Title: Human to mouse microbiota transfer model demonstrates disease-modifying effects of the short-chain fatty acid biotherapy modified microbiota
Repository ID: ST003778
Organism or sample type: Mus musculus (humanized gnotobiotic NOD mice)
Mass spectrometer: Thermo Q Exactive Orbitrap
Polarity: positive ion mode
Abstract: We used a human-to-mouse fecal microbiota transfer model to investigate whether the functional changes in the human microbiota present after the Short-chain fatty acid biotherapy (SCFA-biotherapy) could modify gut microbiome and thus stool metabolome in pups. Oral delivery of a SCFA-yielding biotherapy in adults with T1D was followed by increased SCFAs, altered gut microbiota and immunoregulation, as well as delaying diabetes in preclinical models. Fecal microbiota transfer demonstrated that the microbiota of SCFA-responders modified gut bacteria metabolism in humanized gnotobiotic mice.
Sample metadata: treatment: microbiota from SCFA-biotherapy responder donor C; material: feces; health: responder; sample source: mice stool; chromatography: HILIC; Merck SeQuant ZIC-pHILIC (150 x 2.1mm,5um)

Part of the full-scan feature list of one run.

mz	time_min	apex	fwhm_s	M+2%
141.114	2.87	1.4e6	105	-
884.545	3.04	3.0e6	15	-
568.495	3.04	1.3e6	19	-
885.549	3.11	1.6e6	14	-
592.495	3.11	1.4e6	19	-
740.512	3.12	1.2e6	23	-
658.542	3.12	1.2e6	22	-
594.512	3.15	1.5e6	18	-
565.351	3.15	1.4e6	27	-
741.518	3.15	1.1e6	23	-
650.537	3.15	1.0e6	16	-
612.521	3.17	1.5e6	24	28
552.430	3.17	1.0e6	19	-
610.509	3.18	1.7e6	15	-
595.492	3.18	1.1e6	15	-
715.501	3.18	1.0e6	27	-
744.642	3.18	1.0e6	16	-
663.454	3.20	2.7e6	15	-
610.185	3.20	1.9e6	13	38
473.400	3.20	1.6e6	25	-
704.527	3.20	1.4e6	13	-
585.432	3.20	1.2e6	17	-
577.483	3.20	1.1e6	32	-
632.528	3.20	1.0e6	15	-
569.479	3.21	3.6e6	25	-
536.167	3.21	3.4e6	12	37
591.439	3.21	1.8e6	14	-
436.322	3.21	1.7e6	13	-
551.426	3.21	1.7e6	13	-
730.541	3.21	1.7e6	15	-
624.462	3.21	1.4e6	18	-
716.604	3.21	1.0e6	15	-
878.569	3.23	1.9e6	16	-
568.428	3.23	1.6e6	34	-
730.620	3.23	1.3e6	22	-
575.469	3.23	1.1e6	19	-
313.274	3.24	1.5e6	24	-
554.351	3.24	1.2e6	25	-
758.645	3.24	1.1e6	12	-
634.542	3.26	2.7e6	18	-
766.575	3.26	2.2e6	24	-
636.558	3.26	1.4e6	15	-
854.568	3.26	1.1e6	23	-
786.599	3.26	1.0e6	31	-
852.553	3.26	1.0e6	18	-
806.569	3.27	3.3e6	20	-
780.551	3.27	2.1e6	21	-
790.575	3.27	1.9e6	21	-
739.500	3.27	1.9e6	23	-
433.286	3.27	1.4e6	19	-
761.589	3.27	1.3e6	24	-
764.558	3.27	1.3e6	15	-
768.588	3.27	1.1e6	18	-
444.352	3.27	1.0e6	45	-
430.377	3.29	4.6e6	31	-
450.396	3.29	1.9e6	16	-
487.306	3.29	1.7e6	29	-
793.595	3.29	1.7e6	23	-
391.285	3.29	1.4e6	20	-
474.360	3.29	1.1e6	48	-
464.411	3.30	3.9e6	25	-
512.337	3.30	1.3e6	29	-
513.317	3.30	1.2e6	25	-
784.585	3.32	2.5e6	23	-
464.380	3.32	1.8e6	25	-
808.582	3.32	1.7e6	23	-
460.415	3.32	1.5e6	20	-
397.348	3.32	1.2e6	34	-
413.378	3.33	5.4e6	27	-
165.091	3.33	4.4e6	33	-
782.570	3.33	4.4e6	22	-
411.363	3.33	4.3e6	44	-
346.275	3.33	3.7e6	17	-
792.592	3.33	3.6e6	20	-
497.324	3.33	3.4e6	23	-
385.348	3.33	2.9e6	35	-
151.076	3.33	2.5e6	27	-
452.373	3.33	2.4e6	51	-
264.241	3.33	2.2e6	38	-
339.290	3.33	2.2e6	32	-
447.383	3.33	2.1e6	24	-
460.345	3.33	2.1e6	25	-
526.249	3.33	2.0e6	25	-
470.297	3.33	1.6e6	20	-
425.378	3.33	1.6e6	31	-
311.238	3.33	1.5e6	24	-
383.332	3.33	1.5e6	71	-
449.364	3.33	1.3e6	38	-
419.353	3.33	1.3e6	16	-
781.559	3.33	1.3e6	22	-
409.331	3.33	1.1e6	21	-
396.311	3.35	5.5e6	39	-
422.328	3.35	5.5e6	29	-
357.301	3.35	5.1e6	10	-
431.353	3.35	3.7e6	34	-
480.406	3.35	3.6e6	24	-
415.358	3.35	3.4e6	23	-
245.227	3.35	2.9e6	39	-
758.570	3.35	2.5e6	22	-
738.603	3.35	1.8e6	14	-
399.363	3.35	1.6e6	24	-
381.300	3.35	1.3e6	32	-
435.348	3.35	1.2e6	63	-
413.342	3.35	1.1e6	38	-
431.384	3.35	1.1e6	51	-
425.268	3.35	1.1e6	24	-
423.328	3.36	3.0e6	48	-
338.342	3.36	2.3e6	33	-
760.585	3.36	2.3e6	22	-
479.373	3.36	1.9e6	40	-
732.559	3.36	1.8e6	20	-
664.498	3.36	1.7e6	20	-
573.402	3.36	1.6e6	24	-
785.591	3.36	1.4e6	17	-
767.579	3.36	1.2e6	24	-
441.302	3.36	1.2e6	32	-
626.501	3.36	1.0e6	30	-
427.358	3.38	5.2e6	52	-
463.379	3.38	4.6e6	35	-
349.274	3.38	1.6e6	23	-
405.301	3.38	1.2e6	51	-
481.294	3.38	1.0e6	25	-
401.342	3.39	2.7e6	57	-
379.286	3.39	2.5e6	24	-
398.328	3.39	2.3e6	23	-
537.286	3.39	2.1e6	50	-
447.348	3.39	1.3e6	50	-
443.352	3.41	2.5e6	44	-
441.338	3.41	2.5e6	61	-
528.332	3.41	2.0e6	22	-
395.298	3.41	1.5e6	29	-
509.289	3.41	1.4e6	19	-
487.194	3.41	1.1e6	15	-
377.268	3.42	4.6e6	33	-
849.475	3.42	4.5e6	30	-
371.299	3.42	3.3e6	37	-
329.249	3.42	2.9e6	21	-
737.595	3.42	2.8e6	19	-
482.260	3.42	1.3e6	26	-
455.278	3.44	5.7e6	29	-
467.277	3.44	4.0e6	24	-
493.293	3.44	3.1e6	27	-
419.243	3.44	3.0e6	24	-
459.348	3.44	2.3e6	58	-
733.576	3.44	2.3e6	20	-
461.365	3.44	2.2e6	23	-
417.337	3.44	1.8e6	40	-
512.305	3.44	1.8e6	26	-
397.314	3.44	1.6e6	54	-
360.293	3.44	1.3e6	61	-
469.293	3.45	4.9e6	29	-
471.273	3.45	4.1e6	26	-
388.307	3.45	3.6e6	58	-
462.361	3.45	2.6e6	24	-
696.311	3.45	2.4e6	61	-
467.393	3.45	2.2e6	25	-
453.262	3.45	1.9e6	20	-
425.342	3.45	1.8e6	55	-
455.315	3.45	1.1e6	22	-
485.288	3.47	2.5e6	23	-
315.272	3.47	1.9e6	17	-
441.263	3.47	1.6e6	24	-
380.281	3.47	1.6e6	26	-
439.322	3.47	1.5e6	33	-
378.265	3.48	4.0e6	31	-
946.528	3.48	2.9e6	33	-
401.268	3.48	2.3e6	51	-
436.307	3.48	1.6e6	9	-
364.286	3.48	1.5e6	25	-
599.341	3.48	1.2e6	26	-
418.297	3.48	1.2e6	24	-
461.328	3.48	1.0e6	6	-
343.227	3.50	2.5e6	36	-
319.227	3.50	1.9e6	21	-
305.250	3.50	1.7e6	66	-
572.398	3.50	1.3e6	43	-
465.391	3.50	1.2e6	13	-
476.343	3.50	1.1e6	33	-
344.280	3.50	1.0e6	24	-
393.286	3.51	3.8e6	37	-
525.308	3.51	2.5e6	24	-
199.170	3.51	2.2e6	43	-
280.264	3.51	1.2e6	60	-
253.217	3.51	1.0e6	22	-
394.295	3.53	4.9e6	61	-
354.273	3.53	4.3e6	43	-
488.276	3.53	3.9e6	22	-
312.254	3.53	3.8e6	16	-
311.222	3.53	2.9e6	54	-
301.274	3.53	2.1e6	24	-
338.277	3.53	2.0e6	31	-
428.215	3.53	1.8e6	22	-
483.271	3.53	1.5e6	22	-
345.243	3.53	1.5e6	43	-
386.291	3.53	1.4e6	59	-
365.269	3.53	1.3e6	39	-
325.238	3.53	1.3e6	23	-
296.259	3.53	1.3e6	36	-
476.376	3.53	1.3e6	82	-
425.307	3.53	1.3e6	53	-
259.191	3.53	1.1e6	42	-
326.306	3.54	5.5e6	68	-
282.280	3.54	4.7e6	71	-
304.249	3.54	4.5e6	64	-
301.217	3.54	2.9e6	25	-
303.232	3.54	2.9e6	21	-
265.253	3.54	2.3e6	26	-
369.263	3.54	2.2e6	40	-
431.315	3.54	2.1e6	61	-
288.254	3.54	1.3e6	17	-
284.295	3.54	1.3e6	67	-
317.211	3.54	1.2e6	77	-
363.253	3.54	1.1e6	27	-
352.255	3.56	1.4e6	39	-
503.655	3.56	1.2e6	13	-
504.332	3.56	1.2e6	17	-
218.163	3.56	1.1e6	25	-
336.254	3.56	1.0e6	16	-
417.239	3.57	1.7e6	15	-
298.274	3.57	1.5e6	18	-
518.666	3.57	1.0e6	9	-
329.325	3.59	2.0e6	45	-
325.217	3.59	1.9e6	31	-
282.252	3.59	1.6e6	33	-
327.309	3.59	1.3e6	63	-
335.259	3.59	1.1e6	36	-
280.236	3.60	4.8e6	30	-
526.316	3.60	3.5e6	33	-
328.251	3.60	2.3e6	15	-
430.234	3.60	1.6e6	14	-
474.301	3.60	1.5e6	38	-
361.238	3.60	1.4e6	34	-
318.246	3.60	1.3e6	71	-
109.101	3.60	1.3e6	79	-
572.357	3.60	1.1e6	13	-
459.312	3.60	1.1e6	27	-
417.298	3.60	1.0e6	20	-
163.149	3.60	1.0e6	14	-
414.195	3.62	1.7e6	14	-
658.914	3.62	1.3e6	14	-
478.356	3.62	1.3e6	44	-
514.362	3.62	1.3e6	8	-
492.371	3.62	1.1e6	44	-
555.318	3.62	1.1e6	25	-
415.212	3.63	2.7e6	42	-
458.229	3.63	2.0e6	14	-
261.222	3.63	2.0e6	29	-
724.451	3.63	1.7e6	18	-
394.260	3.63	1.6e6	54	-
543.283	3.63	1.4e6	41	-
680.423	3.63	1.3e6	48	-
514.357	3.63	1.3e6	9	-
563.320	3.63	1.3e6	26	-
375.253	3.63	1.3e6	43	-
660.505	3.63	1.2e6	32	-
404.302	3.63	1.1e6	11	-
364.158	3.63	1.0e6	11	-
695.308	3.65	5.2e6	62	-
264.181	3.65	2.6e6	11	-
275.201	3.65	2.3e6	78	-
308.208	3.65	2.1e6	12	-
602.308	3.65	1.7e6	25	-
171.138	3.65	1.3e6	14	-
702.940	3.65	1.3e6	45	-
615.340	3.65	1.2e6	37	-
223.097	3.65	1.1e6	24	-
790.491	3.65	1.1e6	25	-
371.279	3.66	1.8e6	27	-
189.128	3.66	1.4e6	58	-
456.320	3.66	1.3e6	19	-
236.113	3.68	4.6e6	16	-
488.240	3.68	4.1e6	31	-
514.292	3.68	3.7e6	27	-
501.308	3.68	2.7e6	28	-
247.155	3.68	2.1e6	14	-
219.175	3.68	1.9e6	40	-
503.655	3.68	1.6e6	25	-
475.256	3.68	1.5e6	15	-
704.413	3.68	1.4e6	24	-
416.217	3.68	1.4e6	66	-
384.185	3.68	1.3e6	15	-
436.272	3.68	1.0e6	33	-
557.296	3.70	2.0e6	18	-
159.066	3.70	1.1e6	16	-
223.170	3.70	1.1e6	25	-
503.189	3.70	1.0e6	17	-
547.351	3.71	4.3e6	28	-
491.296	3.71	4.3e6	17	-
313.238	3.71	4.1e6	25	-
334.296	3.71	2.5e6	19	-
277.181	3.71	2.5e6	16	-
433.241	3.71	2.3e6	31	-
191.107	3.71	1.2e6	61	-
155.107	3.71	1.1e6	14	-
295.191	3.73	2.8e6	17	-
457.332	3.73	2.1e6	52	-
416.255	3.73	1.5e6	21	-
149.024	3.73	1.5e6	13	-
313.201	3.73	1.3e6	15	-
149.097	3.73	1.2e6	75	-
703.409	3.74	5.1e6	26	-
460.244	3.74	1.6e6	46	-
724.953	3.74	1.4e6	17	-
614.385	3.74	1.3e6	59	-
177.055	3.74	1.3e6	19	-
269.212	3.76	1.6e6	24	-
459.628	3.76	1.2e6	10	-
413.306	3.76	1.1e6	13	-
768.476	3.76	1.1e6	38	-
484.269	3.77	2.8e6	23	-
337.213	3.77	2.6e6	14	-
396.275	3.77	2.6e6	21	-
605.356	3.77	2.2e6	21	-
502.353	3.77	1.7e6	38	-
267.232	3.77	1.1e6	25	-
553.340	3.79	3.0e6	34	-
551.309	3.80	1.8e6	15	-
301.294	3.80	1.6e6	71	-
287.222	3.82	2.2e6	58	-
488.980	3.82	1.6e6	32	-
424.367	3.82	1.2e6	58	-
454.261	3.82	1.1e6	20	-
119.086	3.82	1.1e6	60	-
346.168	3.83	4.6e6	50	-
658.413	3.83	2.1e6	8	-
634.356	3.83	1.6e6	45	-
228.196	3.85	3.0e6	54	-
445.290	3.85	1.7e6	39	-
443.317	3.85	1.7e6	29	-
279.160	3.85	1.4e6	29	-
448.249	3.85	1.1e6	20	-
561.293	3.86	1.5e6	44	-
500.275	3.86	1.5e6	11	-
530.286	3.86	1.3e6	24	-
334.241	3.86	1.2e6	39	-
489.311	3.88	4.8e6	29	-
526.378	3.88	1.8e6	51	-
464.241	3.88	1.7e6	33	-
647.509	3.88	1.6e6	42	-
364.343	3.88	1.5e6	75	-
592.373	3.88	1.4e6	23	-
378.238	3.88	1.4e6	14	-
554.342	3.88	1.3e6	29	-
550.386	3.88	1.2e6	41	-
347.316	3.88	1.2e6	72	-
559.313	3.88	1.2e6	38	-
428.362	3.88	1.0e6	26	-
541.266	3.88	1.0e6	13	-
500.307	3.88	1.0e6	12	-
544.341	3.89	5.1e6	54	-
570.358	3.89	3.7e6	58	-
504.371	3.89	1.6e6	17	-
402.203	3.89	1.5e6	14	-
746.464	3.89	1.3e6	33	-
319.190	3.89	1.2e6	70	-
399.328	3.89	1.2e6	85	-
784.490	3.89	1.1e6	32	-
340.259	3.89	1.1e6	31	-
587.307	3.89	1.1e6	16	-
322.275	3.89	1.1e6	55	-
370.260	3.89	1.0e6	42	-
571.352	3.91	1.8e6	33	-
379.248	3.91	1.8e6	50	-
534.362	3.91	1.1e6	19	-
517.333	3.92	3.7e6	15	-
633.355	3.92	2.9e6	45	-
589.302	3.92	2.5e6	27	-
508.374	3.92	2.2e6	51	-
546.356	3.92	1.8e6	57	-
636.400	3.92	1.8e6	36	-
268.228	3.92	1.7e6	37	-
828.516	3.92	1.3e6	20	-
696.435	3.92	1.2e6	12	-
358.271	3.92	1.2e6	21	-
494.386	3.92	1.2e6	52	-
294.215	3.92	1.1e6	27	-
344.153	3.94	4.0e6	22	-
533.296	3.94	2.1e6	17	-
586.298	3.94	1.6e6	36	-
740.463	3.94	1.2e6	32	-
406.234	3.95	3.3e6	15	-
158.154	3.95	2.9e6	23	-
525.272	3.95	1.7e6	19	-
467.304	3.95	1.6e6	15	-
217.108	3.95	1.5e6	49	-
461.328	3.95	1.0e6	10	-
759.572	3.95	1.0e6	6	-
288.290	3.97	5.2e6	52	-
151.097	3.97	2.9e6	16	-
358.132	3.97	1.5e6	23	-
446.230	3.97	1.3e6	69	-
133.086	3.97	1.3e6	10	-
249.149	3.97	1.0e6	9	-
233.154	3.98	2.9e6	57	-
475.343	3.98	1.6e6	61	-
476.275	3.98	1.1e6	50	-
947.529	3.98	1.0e6	10	-
473.327	4.00	1.2e6	61	-
652.412	4.00	1.2e6	43	-
585.293	4.01	4.2e6	42	-
